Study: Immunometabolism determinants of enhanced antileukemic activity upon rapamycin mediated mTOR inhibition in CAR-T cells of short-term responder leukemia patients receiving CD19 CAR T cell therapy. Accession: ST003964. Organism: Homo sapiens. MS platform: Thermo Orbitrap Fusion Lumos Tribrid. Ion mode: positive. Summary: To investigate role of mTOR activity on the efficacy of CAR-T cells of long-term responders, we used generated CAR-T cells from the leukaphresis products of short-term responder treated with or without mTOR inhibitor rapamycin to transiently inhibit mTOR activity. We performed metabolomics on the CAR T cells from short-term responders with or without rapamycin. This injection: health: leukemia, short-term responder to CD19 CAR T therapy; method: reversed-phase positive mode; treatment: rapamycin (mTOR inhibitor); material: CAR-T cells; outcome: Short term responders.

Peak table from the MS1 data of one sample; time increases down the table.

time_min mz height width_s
15.47 482.4218 5.9e5 7
15.47 488.3219 5.8e5 5
15.47 437.2552 4.4e5 5
15.48 161.1325 7.3e5 24
15.48 403.3190 5.7e5 3
15.49 550.6287 7.8e5 22
15.49 419.3522 7.7e5 12
15.49 265.1798 5.9e5 10
15.49 759.5738 5.6e5 12
15.49 265.2162 5.5e5 4
15.50 420.2231 5.7e5 14
15.51 123.9643 1.6e6 15
15.51 448.2543 1.3e6 61
15.51 225.1487 7.5e5 9
15.51 454.3892 7.2e5 6
15.51 100.0139 6.6e5 21
15.51 289.1648 5.9e5 5
15.51 203.2199 5.6e5 8
15.51 276.1442 4.5e5 11
15.52 141.9586 1.6e6 92
15.52 728.4054 1.4e6 2
15.52 700.3737 1.3e6 2
15.52 262.1650 1.0e6 84
15.52 405.2664 1.0e6 10
15.52 437.2150 8.3e5 26
15.52 421.2617 7.1e5 32
15.52 151.0754 7.1e5 79
15.52 504.2807 7.0e5 5
15.52 299.1856 6.5e5 16
15.52 101.5087 6.2e5 12
15.52 540.4987 5.8e5 9
15.52 488.2861 4.7e5 11
15.53 239.1643 9.8e5 124
15.53 292.1758 8.9e5 80
15.53 101.0597 7.9e5 126
15.53 1147.3260 5.7e5 12
15.56 115.0753 1.9e6 138
15.56 165.0910 1.7e6 175
15.56 141.0910 1.7e6 121
15.56 167.1066 1.6e6 156
15.56 1072.3060 1.4e6 28
15.56 255.1591 1.4e6 90
15.56 227.1280 1.4e6 94
15.56 394.2436 1.4e6 67
15.56 124.0838 1.4e6 136
15.56 446.2751 1.2e6 61
15.56 213.1123 9.9e5 134
15.56 1148.3229 8.7e5 11
15.56 402.2850 6.8e5 18
15.56 498.4152 6.2e5 7
15.56 465.2860 5.9e5 13
15.56 480.3165 5.2e5 4
15.56 446.2393 4.5e5 8
15.57 878.2815 1.4e6 8
15.57 410.2387 1.3e6 80
15.57 109.1011 1.0e6 163
15.57 383.2434 7.5e5 45
15.57 393.2287 6.6e5 6
15.57 495.4043 6.1e5 8
15.58 211.1329 1.6e6 110
15.58 197.1172 1.2e6 80
15.58 1002.2853 1.1e6 19
15.58 339.2166 7.3e5 12
15.58 430.2437 6.9e5 50
15.58 386.2902 5.9e5 14
15.58 439.2712 5.7e5 8
15.58 138.0993 5.6e5 5
15.58 342.2273 5.6e5 11
15.58 376.2694 5.5e5 10
15.58 313.2374 5.4e5 9
15.58 532.3117 4.9e5 4
15.59 1074.3045 1.6e6 28
15.59 409.2014 1.3e6 4
15.59 149.0961 1.1e6 49
15.59 302.1600 7.6e5 53
15.59 153.0546 7.1e5 12
15.59 143.9589 5.6e5 14
15.59 185.1172 5.3e5 9
15.59 111.0440 5.2e5 13
15.59 514.4106 5.0e5 3
15.59 508.2760 4.7e5 6
15.60 139.1117 1.7e6 143
15.60 283.1538 1.5e6 131
15.60 466.2645 1.2e6 37
15.60 344.2067 1.2e6 64
15.60 269.1748 1.1e6 100
15.60 171.1015 1.0e6 166
15.60 165.1135 9.3e5 9
15.60 147.1168 7.7e5 83
15.60 166.0863 5.2e5 5
15.61 716.5525 1.4e6 6
15.61 140.9957 1.0e6 40
15.61 225.1123 1.0e6 68
15.61 423.2758 7.6e5 10
15.61 169.1223 7.3e5 45
15.61 453.2479 6.8e5 12
15.61 283.1904 6.7e5 46
15.61 512.3064 6.5e5 25
15.61 279.1955 6.5e5 11
15.61 165.1274 5.7e5 9
15.61 484.3113 4.3e5 5
15.62 371.2055 7.6e5 22
15.62 512.4317 7.0e5 21
15.63 147.9837 1.4e6 23
15.63 125.0960 1.1e6 163
15.63 111.5219 1.0e6 12
15.63 181.0861 7.2e5 26
15.63 591.5713 6.1e5 7
15.63 374.2899 5.1e5 9
15.63 458.2750 4.9e5 12
15.63 479.4097 4.9e5 3
15.63 285.1323 4.9e5 8
15.64 127.0753 7.8e5 101
15.64 366.2121 7.8e5 23
15.64 299.1487 7.6e5 12
15.64 417.2099 7.1e5 7
15.64 315.1802 6.8e5 31
15.64 449.3622 6.0e5 5
15.64 263.1643 5.3e5 5
15.64 530.4415 5.2e5 6
15.65 513.2672 7.3e5 8
15.65 265.2162 6.9e5 6
15.65 515.2828 5.8e5 2
15.65 359.2062 5.2e5 8
15.65 194.1177 5.2e5 6
15.66 235.1326 1.7e6 7
15.66 382.2436 1.2e6 65
15.66 390.2123 1.2e6 66
15.66 365.2348 9.7e5 48
15.66 629.5035 9.7e5 6
15.66 157.0859 8.2e5 72
15.66 529.2621 7.9e5 5
15.66 685.4355 7.3e5 4
15.66 416.3011 7.2e5 9
15.66 423.2369 7.2e5 15
15.66 474.3061 6.7e5 20
15.66 445.2413 6.2e5 22
15.66 483.2955 6.1e5 9
15.66 416.2278 6.0e5 15
15.66 368.2277 5.8e5 11
15.66 772.5505 5.0e5 7
15.66 308.2068 4.9e5 7
15.67 151.1117 1.3e6 131
15.67 466.3011 1.3e6 57
15.67 480.2804 9.8e5 56
15.67 345.1522 7.8e5 35
15.67 371.1679 7.0e5 8
15.67 508.3117 6.7e5 21
15.67 154.0863 6.1e5 3
15.67 179.1431 5.7e5 16
15.67 279.1205 5.7e5 5
15.67 359.2442 5.6e5 2
15.67 343.2113 5.2e5 19
15.67 548.3429 4.8e5 7
15.68 432.2593 1.5e6 64
15.68 464.2854 1.5e6 58
15.68 422.2751 1.4e6 66
15.68 249.1486 7.9e5 70
15.68 297.1318 7.9e5 26
15.68 469.2410 7.7e5 29
15.68 1076.3024 7.1e5 25
15.68 557.2931 6.4e5 9
15.68 423.1995 6.2e5 8
15.68 400.2329 5.9e5 3
15.68 515.2460 5.7e5 6
15.68 267.1209 5.2e5 5
15.68 365.1574 4.9e5 3
15.68 517.3870 4.6e5 2
15.68 410.2751 1.5e6 44
15.68 402.2488 1.4e6 63
15.68 478.3011 1.4e6 56
15.68 476.2856 1.3e6 59
15.68 456.4048 1.3e6 12
15.68 454.2648 1.2e6 84
15.68 290.1965 1.1e6 51
15.68 353.2338 1.1e6 79
15.68 398.2386 1.1e6 101
15.68 484.4359 9.6e5 21
15.68 357.1522 9.2e5 14
15.68 427.1941 7.7e5 6
15.68 497.2728 7.5e5 23
15.68 401.1784 7.5e5 9
15.68 506.3324 7.1e5 40
15.68 446.3112 7.0e5 24
15.68 474.2698 6.9e5 54
15.68 429.2097 6.1e5 4
15.68 390.2849 5.8e5 7
15.68 524.3067 5.8e5 18
15.68 522.2907 5.6e5 7
15.68 598.5036 5.6e5 5
15.68 414.2336 4.6e5 7
15.70 378.2122 1.8e6 109
15.70 438.2699 1.6e6 74
15.70 457.3499 1.3e6 5
15.70 125.0596 1.3e6 153
15.70 251.1642 1.1e6 115
15.70 413.3242 1.0e6 5
15.70 492.2804 9.9e5 112
15.70 451.3782 9.3e5 7
15.70 332.2433 8.3e5 64
